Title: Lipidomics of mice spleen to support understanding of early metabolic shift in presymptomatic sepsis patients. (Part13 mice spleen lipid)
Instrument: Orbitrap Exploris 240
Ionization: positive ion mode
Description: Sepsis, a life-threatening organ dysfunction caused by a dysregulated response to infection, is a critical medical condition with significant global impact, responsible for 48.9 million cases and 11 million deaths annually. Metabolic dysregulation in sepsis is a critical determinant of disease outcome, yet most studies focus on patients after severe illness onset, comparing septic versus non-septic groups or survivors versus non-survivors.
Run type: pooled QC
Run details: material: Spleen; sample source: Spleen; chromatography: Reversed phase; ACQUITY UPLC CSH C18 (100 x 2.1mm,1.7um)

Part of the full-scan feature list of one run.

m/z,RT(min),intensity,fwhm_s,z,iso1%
877.262,6.19,6.5e6,8,-,-
911.312,6.19,5.3e6,9,-,-
308.026,6.19,3.7e6,7,-,-
212.559,6.19,2.5e6,8,-,-
389.112,6.19,2.0e6,8,-,-
269.978,6.19,2.0e6,7,-,-
212.688,6.19,1.6e6,7,-,-
865.268,6.20,4.2e6,9,-,-
297.082,6.20,2.4e6,8,-,-
503.108,6.20,2.3e6,7,-,-
463.131,6.20,2.3e6,8,-,-
832.583,6.20,1.7e6,6,-,-
593.158,6.21,1.7e6,4,-,-
859.249,6.24,1.1e6,4,-,-
565.252,6.25,4.7e6,5,1,51
780.553,6.26,9.3e5,7,-,-
519.139,6.28,3.6e6,7,-,-
582.472,6.28,2.0e6,5,1,39
654.247,6.28,1.7e6,6,1,58
842.592,6.28,8.9e5,3,-,-
609.189,6.29,2.4e6,6,1,59
520.140,6.29,2.1e6,8,-,-
521.137,6.29,1.3e6,5,-,-
751.582,6.29,7.1e5,5,-,-
669.155,6.29,5.9e5,6,-,-
781.558,6.29,4.6e5,5,-,-
667.175,6.30,4.3e5,7,-,-
655.195,6.31,1.1e6,6,1,44
727.235,6.31,9.7e5,6,-,-
637.184,6.31,5.4e5,5,-,-
239.095,6.31,4.3e5,5,-,-
563.074,6.32,4.4e6,6,1,46
579.106,6.32,3.8e6,6,1,52
728.231,6.32,3.0e6,5,1,62
475.004,6.32,1.6e6,5,1,46
707.169,6.33,3.6e6,7,1,58
758.276,6.33,2.5e6,6,1,63
769.140,6.33,1.1e6,6,1,61
716.230,6.33,8.8e5,6,1,69
1044.277,6.33,5.1e5,10,-,-
727.141,6.34,1.1e6,8,1,42
718.537,6.34,8.9e5,6,-,-
1042.278,6.34,6.1e5,10,-,-
704.293,6.34,6.1e5,4,-,-
862.215,6.34,5.5e5,5,1,73
709.208,6.36,4.5e5,6,-,-
819.172,6.37,6.0e6,6,1,78
801.161,6.37,2.1e6,7,1,80
729.122,6.37,1.6e6,7,1,66
748.259,6.37,8.2e5,7,-,-
877.161,6.37,5.4e5,6,-,-
890.575,6.37,4.4e5,3,-,-
754.562,6.38,5.5e6,6,1,53
864.228,6.38,5.2e6,12,1,75
968.260,6.38,3.5e6,7,1,76
940.228,6.38,2.5e6,7,1,80
726.531,6.38,1.0e6,5,1,42
926.252,6.38,6.4e5,9,1,90
917.149,6.38,4.7e5,5,1,88
698.499,6.39,4.9e6,6,1,50
841.153,6.39,1.6e6,8,1,78
857.130,6.39,1.5e6,6,1,65
804.551,6.39,8.9e5,7,1,55
954.241,6.39,8.6e5,7,-,-
681.473,6.39,4.5e5,5,1,46
740.546,6.39,4.5e5,5,1,53
986.216,6.40,2.4e6,12,1,94
768.554,6.40,2.2e6,7,1,49
955.243,6.40,8.5e5,7,1,79
933.127,6.40,6.4e5,5,1,85
1043.278,6.40,5.5e5,11,-,-
730.208,6.41,1.2e6,5,1,74
818.280,6.41,7.1e5,16,-,-
450.431,6.42,8.2e5,7,-,-
910.219,6.42,7.4e5,10,1,78
648.254,6.43,7.9e5,7,1,60
1014.247,6.43,7.1e5,7,1,83
654.247,6.46,2.8e6,6,1,65
519.139,6.46,2.3e6,9,1,50
647.145,6.46,8.1e5,5,1,64
856.585,6.48,5.7e5,8,-,-
668.262,6.48,4.7e5,5,1,60
653.124,6.48,4.3e5,3,1,49
802.247,6.48,4.3e5,5,1,62
788.232,6.49,1.3e6,5,1,70
522.151,6.49,1.0e6,6,1,52
743.173,6.49,6.5e5,5,-,-
804.264,6.49,5.8e5,7,-,-
744.175,6.49,5.0e5,5,-,-
521.137,6.50,6.8e5,10,-,-
745.174,6.50,4.9e5,5,-,-
892.258,6.51,3.2e6,7,1,87
447.118,6.51,5.1e5,8,-,-
670.240,6.52,1.5e6,10,-,-
446.121,6.52,9.8e5,8,-,-
672.240,6.52,8.3e5,8,-,-
842.198,6.53,7.4e5,5,-,-
760.274,6.54,2.8e6,9,1,46
593.158,6.54,2.4e6,7,1,51
871.569,6.54,7.6e5,9,1,59
712.166,6.54,6.6e5,9,-,-
523.097,6.55,1.2e6,6,-,-
359.028,6.55,9.5e5,7,1,31
655.195,6.56,3.5e6,6,1,56
475.003,6.56,3.3e6,7,-,-
716.229,6.56,2.2e6,9,1,58
612.164,6.56,2.0e6,8,1,55
203.086,6.56,1.9e6,7,-,-
476.004,6.56,1.7e6,6,-,-
684.202,6.56,1.4e6,8,-,-
791.121,6.56,8.0e5,8,1,44
727.234,6.57,1.5e6,6,-,-
418.995,6.57,7.0e5,6,-,-
747.259,6.58,3.9e6,10,1,48
769.140,6.58,2.2e6,6,1,75
477.001,6.58,9.3e5,7,-,-
221.084,6.58,5.9e5,8,-,-
400.985,6.58,5.2e5,8,-,-
748.219,6.58,5.0e5,6,-,-
758.276,6.60,5.4e6,9,1,73
711.166,6.60,2.0e6,9,-,-
704.147,6.60,1.9e6,6,-,-
567.070,6.60,7.2e5,7,-,-
524.097,6.60,6.8e5,5,-,-
723.102,6.61,4.5e5,8,-,-
792.575,6.63,1.0e6,9,1,61
376.396,6.63,4.8e5,3,-,-
968.259,6.64,2.7e6,7,1,98
738.507,6.64,7.8e5,6,1,49
933.127,6.64,6.2e5,4,-,-
775.549,6.64,5.9e5,6,1,51
877.159,6.64,4.6e5,4,-,-
764.521,6.65,5.0e6,13,1,53
369.352,6.65,5.0e6,10,1,30
570.547,6.65,3.9e6,5,1,37
816.590,6.65,3.8e6,8,1,47
742.561,6.65,2.7e6,5,1,49
798.527,6.65,1.9e6,5,1,59
892.302,6.65,9.0e5,10,-,-
659.491,6.65,5.5e5,7,2,80
856.586,6.65,4.4e5,7,-,-
882.601,6.66,3.8e6,6,1,58
794.570,6.66,2.6e6,8,1,51
812.545,6.66,7.4e5,6,1,51
740.560,6.66,6.0e5,14,1,72
371.241,6.66,5.7e5,12,-,-
836.544,6.66,5.3e5,6,1,60
790.537,6.67,3.8e6,6,1,54
730.538,6.67,2.0e6,7,1,49
842.591,6.67,5.1e5,7,1,61
706.539,6.68,8.7e5,6,1,52
893.304,6.68,5.9e5,9,-,-
972.165,6.69,6.9e5,9,1,97
714.506,6.69,5.4e5,8,1,44
986.216,6.70,1.9e6,7,1,90
858.600,6.70,1.2e6,7,1,64
628.194,6.70,8.6e5,81,-,-
718.537,6.70,6.1e5,8,1,45
824.543,6.70,5.3e5,6,1,48
746.513,6.70,4.5e5,7,1,56
766.574,6.71,4.8e6,7,1,50
371.264,6.71,2.6e6,4,2,43
762.507,6.71,2.3e6,6,1,50
904.591,6.72,1.4e6,6,1,60
716.559,6.72,1.2e6,8,1,39
780.554,6.72,1.1e6,7,1,37
894.303,6.72,5.2e5,6,-,-
1062.214,6.72,4.7e5,12,1,89
1000.268,6.74,3.9e6,7,1,95
730.030,6.74,4.3e5,4,1,55
722.548,6.75,1.8e6,4,2,107
696.497,6.75,5.9e5,7,1,64
629.194,6.75,5.3e5,33,-,-
1056.330,6.76,4.3e5,7,1,80
1406.142,6.77,1.1e6,4,1,86
917.199,6.77,9.6e5,23,-,-
928.591,6.78,1.3e6,6,1,63
787.527,6.78,7.3e5,9,-,-
580.192,6.78,5.5e5,8,1,59
864.230,6.79,3.5e6,7,1,69
741.528,6.79,1.6e6,8,1,28
878.243,6.79,8.4e5,6,1,85
841.152,6.79,7.5e5,6,1,75
520.225,6.80,2.4e6,7,1,44
893.263,6.80,1.7e6,6,1,73
801.162,6.80,1.6e6,7,-,-
892.255,6.80,1.6e6,6,-,-
802.162,6.80,1.5e6,6,1,78
857.129,6.80,6.6e5,7,1,80
893.192,6.81,1.0e6,7,1,90
640.231,6.82,5.8e6,6,1,56
828.551,6.83,3.0e6,7,1,48
740.522,6.84,1.5e6,10,-,-
844.526,6.84,6.9e5,7,1,53
790.576,6.84,6.4e5,8,1,63
917.149,6.87,1.0e6,11,1,92
968.259,6.88,4.0e6,12,1,90
770.570,6.88,8.1e5,10,1,54
940.228,6.89,5.7e6,13,1,81
910.218,6.89,3.7e6,17,1,80
